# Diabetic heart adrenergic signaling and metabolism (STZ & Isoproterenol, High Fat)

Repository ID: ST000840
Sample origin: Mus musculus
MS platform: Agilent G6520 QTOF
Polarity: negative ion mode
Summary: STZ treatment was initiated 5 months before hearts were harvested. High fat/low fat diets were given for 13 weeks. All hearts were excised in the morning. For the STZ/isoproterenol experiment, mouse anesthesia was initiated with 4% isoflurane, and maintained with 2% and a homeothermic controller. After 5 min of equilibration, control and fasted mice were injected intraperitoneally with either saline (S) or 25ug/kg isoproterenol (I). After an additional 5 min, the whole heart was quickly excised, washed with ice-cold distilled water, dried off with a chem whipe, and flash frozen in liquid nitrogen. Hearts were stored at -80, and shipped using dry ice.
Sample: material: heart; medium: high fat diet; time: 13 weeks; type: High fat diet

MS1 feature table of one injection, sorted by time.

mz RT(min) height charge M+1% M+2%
732.486 31.16 1.6e3 - - -
198.942 31.16 1.1e3 - - -
673.452 31.18 2.4e3 1 50 -
232.912 31.18 8.5e2 - - -
753.436 31.26 9.3e2 - - -
232.909 31.26 8.4e2 - - -
809.550 31.28 1.7e3 - - -
586.467 31.30 9.8e2 - - -
770.509 31.31 1.1e3 - - -
873.559 31.31 1.1e3 - - -
465.109 31.36 1.0e3 - - -
233.030 31.36 9.3e2 - - -
938.961 31.36 8.7e2 - - -
247.033 31.38 1.0e3 - - -
805.455 31.38 8.9e2 - - -
796.517 31.40 3.7e3 - - -
695.435 31.40 1.1e3 1 55 -
275.092 31.43 8.9e2 - - -
732.480 31.45 1.5e3 - - -
849.534 31.45 9.1e2 - - -
777.510 31.46 1.3e3 - - -
227.188 31.48 1.1e3 - - -
873.550 31.48 1.0e3 - - -
866.545 31.54 8.5e2 1 70 -
256.221 31.56 1.4e3 - - -
766.499 31.58 3.6e3 1 28 -
806.450 31.58 9.9e2 - - -
586.471 31.58 9.7e2 - - -
866.539 31.59 1.1e3 - - -
777.501 31.59 1.0e3 - - -
331.250 31.61 1.5e3 - - -
728.496 31.61 1.2e3 - - -
849.520 31.63 1.0e3 - - -
805.449 31.66 9.1e2 - - -
745.467 31.68 1.4e3 - - -
701.475 31.68 8.4e2 - - -
793.543 31.71 1.3e3 - - -
830.464 31.71 1.1e3 - - -
854.527 31.71 8.6e2 - - -
816.531 31.83 9.2e2 - - -
756.470 31.83 8.3e2 - - -
632.570 31.84 8.9e2 - - -
586.474 31.89 8.9e2 - - -
755.457 31.93 1.6e3 - - -
1023.323 31.94 1.1e3 1 89 -
759.532 31.96 1.4e3 - - -
744.522 31.98 1.3e3 - - -
407.137 31.98 1.2e3 - - -
247.033 31.99 9.1e2 - - -
742.496 32.03 9.5e2 - - -
1025.323 32.03 9.0e2 1 66 -
797.516 32.04 1.5e3 - - -
289.043 32.04 8.9e2 - - -
327.216 32.06 1.5e3 - - -
854.540 32.06 1.0e3 1 48 -
786.482 32.09 9.5e2 - - -
715.481 32.11 4.8e3 1 34 -
700.473 32.11 2.4e3 - - -
778.509 32.17 1.2e3 - - -
745.475 32.19 1.2e3 - - -
593.545 32.21 1.3e3 - - -
285.084 32.22 1.5e3 - - -
465.111 32.22 1.2e3 - - -
284.252 32.22 8.8e2 - - -
227.187 32.26 1.1e3 - - -
866.532 32.27 1.1e3 - - -
465.102 32.31 1.4e3 - - -
849.530 32.31 1.2e3 - - -
839.526 32.31 9.1e2 - - -
819.558 32.32 4.0e3 - - -
751.494 32.32 1.3e3 - - -
601.208 32.32 8.4e2 - - -
742.500 32.37 2.1e3 - - -
838.523 32.37 1.6e3 - - -
745.458 32.37 1.3e3 - - -
695.435 32.39 1.1e3 - - -
786.495 32.39 9.7e2 - - -
227.186 32.42 9.5e2 - - -
798.484 32.44 9.5e2 - - -
832.477 32.46 8.3e2 1 54 -
753.445 32.47 8.7e2 - - -
247.033 32.51 8.9e2 - - -
840.540 32.52 2.6e3 - - -
654.534 32.54 1.1e3 - - -
786.500 32.54 1.1e3 - - -
866.542 32.54 9.8e2 - - -
227.188 32.54 9.2e2 - - -
712.426 32.56 9.9e2 - - -
841.543 32.57 1.4e3 - - -
801.531 32.59 2.1e3 1 64 -
256.221 32.61 1.1e3 - - -
798.502 32.61 8.4e2 - - -
777.497 32.62 2.6e3 1 62 -
759.518 32.62 1.0e3 - - -
793.533 32.62 9.6e2 - - -
680.547 32.62 9.6e2 1 58 -
776.509 32.64 4.4e3 - - -
479.154 32.64 1.1e3 - - -
233.030 32.64 9.3e2 - - -
618.554 32.64 8.5e2 - - -
812.502 32.66 2.2e3 - - -
809.551 32.66 1.9e3 - - -
280.221 32.69 1.5e3 - - -
285.083 32.69 1.5e3 - - -
745.454 32.69 1.5e3 - - -
701.483 32.69 9.4e2 - - -
798.490 32.71 9.1e2 - - -
680.540 32.72 8.3e2 - - -
724.485 32.74 3.8e3 - - -
754.505 32.74 9.7e2 - - -
632.568 32.74 9.3e2 - - -
834.504 32.76 1.3e3 - - -
247.037 32.76 8.3e2 - - -
732.466 32.77 9.8e2 - - -
797.509 32.79 1.3e3 - - -
849.539 32.79 1.1e3 - - -
807.474 32.79 9.7e2 - - -
890.538 32.79 9.6e2 - - -
808.548 32.82 3.3e3 - - -
781.466 32.82 1.3e3 - - -
780.462 32.82 8.7e2 - - -
797.517 32.84 9.5e2 - - -
806.460 32.85 1.3e3 - - -
824.521 32.87 1.2e3 - - -
285.207 32.89 8.5e2 - - -
842.532 32.90 1.0e3 1 47 -
885.517 32.90 9.0e2 - - -
233.032 32.92 1.0e3 - - -
1121.978 32.92 9.3e2 - - -
303.217 32.95 1.6e3 - - -
232.987 32.95 8.6e2 - - -
889.535 32.99 3.1e3 - - -
778.518 33.00 1.2e3 - - -
248.959 33.00 1.1e3 - - -
443.114 33.02 1.4e3 - - -
782.468 33.02 8.6e2 - - -
271.085 33.04 8.5e2 - - -
755.469 33.05 1.3e3 - - -
834.501 33.05 8.8e2 - - -
758.506 33.07 1.5e3 - - -
760.498 33.07 1.3e3 - - -
701.480 33.07 8.6e2 - - -
771.533 33.09 9.2e2 - - -
767.507 33.15 1.2e3 - - -
253.202 33.17 1.2e3 - - -
329.234 33.17 1.0e3 - - -
958.199 33.20 8.6e2 - - -
849.554 33.25 1.5e3 - - -
866.535 33.30 1.4e3 - - -
285.083 33.32 1.6e3 - - -
256.221 33.40 1.2e3 - - -
880.529 33.40 1.0e3 - - -
758.482 33.42 1.9e3 - - -
282.235 33.43 8.8e2 - - -
680.546 33.45 1.1e3 - - -
802.536 33.45 1.1e3 - - -
593.540 33.45 1.0e3 - - -
247.036 33.45 8.8e2 - - -
721.448 33.48 2.7e3 - - -
757.451 33.48 8.5e2 - - -
880.522 33.52 1.1e3 - - -
699.469 33.53 4.9e3 - - -
753.487 33.53 1.0e3 - - -
280.968 33.53 8.4e2 - - -
823.530 33.55 4.1e3 - - -
761.497 33.55 1.8e3 - - -
701.473 33.55 9.7e2 - - -
759.482 33.58 9.5e2 - - -
770.537 33.60 3.1e3 - - -
817.544 33.60 2.2e3 - - -
777.523 33.60 1.0e3 - - -
754.506 33.62 2.3e3 - - -
465.112 33.62 1.0e3 - - -
760.495 33.65 3.1e3 - - -
771.538 33.65 1.7e3 - - -
331.248 33.65 1.1e3 - - -
727.492 33.67 2.2e3 - - -
232.988 33.67 8.5e2 - - -
752.498 33.68 1.9e3 - - -
878.489 33.68 1.0e3 - - -
842.520 33.70 1.4e3 - - -
329.236 33.72 9.1e2 - - -
391.267 33.73 8.8e2 - - -
753.498 33.73 8.6e2 - - -
198.942 33.75 9.5e2 - - -
816.540 33.77 4.1e3 - - -
772.510 33.77 1.3e3 - - -
755.505 33.78 1.1e3 - - -
256.225 33.78 1.0e3 - - -
899.533 33.78 8.5e2 - - -
247.031 33.80 1.2e3 - - -
995.972 33.80 8.9e2 - - -
878.498 33.82 8.4e2 - - -
806.540 33.83 9.0e2 - - -
208.058 33.83 8.6e2 - - -
866.539 33.83 8.5e2 - - -
825.517 33.85 1.1e3 - - -
772.501 33.88 9.7e2 - - -
198.943 33.90 1.0e3 - - -
289.043 33.90 1.0e3 - - -
849.541 33.93 1.4e3 - - -
780.531 33.93 1.0e3 - - -
880.528 33.93 1.0e3 - - -
804.546 33.93 9.3e2 - - -
788.502 33.95 1.0e3 - - -
762.494 33.95 9.8e2 - - -
824.519 33.97 2.1e3 - - -
818.535 33.97 1.3e3 - - -
316.863 33.97 8.6e2 - - -
808.524 34.03 8.8e2 - - -
465.103 34.10 9.7e2 - - -
465.108 34.23 9.9e2 - - -
289.043 34.23 9.4e2 - - -
806.545 34.25 8.6e2 - - -
722.479 34.26 9.8e2 - - -
683.557 34.28 1.0e3 - - -
233.029 34.31 8.3e2 - - -
874.530 34.33 9.2e2 - - -
275.090 34.33 8.7e2 - - -
331.252 34.38 9.3e2 - - -
938.962 34.38 8.5e2 - - -
818.544 34.41 1.0e3 - - -
780.535 34.41 8.8e2 - - -
465.108 34.45 1.1e3 - - -
874.547 34.46 1.1e3 - - -
817.563 34.46 1.1e3 - - -
784.540 34.53 1.0e3 - - -
788.501 34.60 1.0e3 - - -
282.235 34.61 1.0e3 - - -
806.551 34.61 8.5e2 - - -
146.019 34.63 8.6e2 - - -
653.449 34.65 1.8e3 - - -
842.553 34.65 8.7e2 - - -
280.969 34.70 8.6e2 - - -
874.534 34.71 9.6e2 - - -
834.552 34.88 1.2e3 - - -
676.494 34.88 9.8e2 - - -
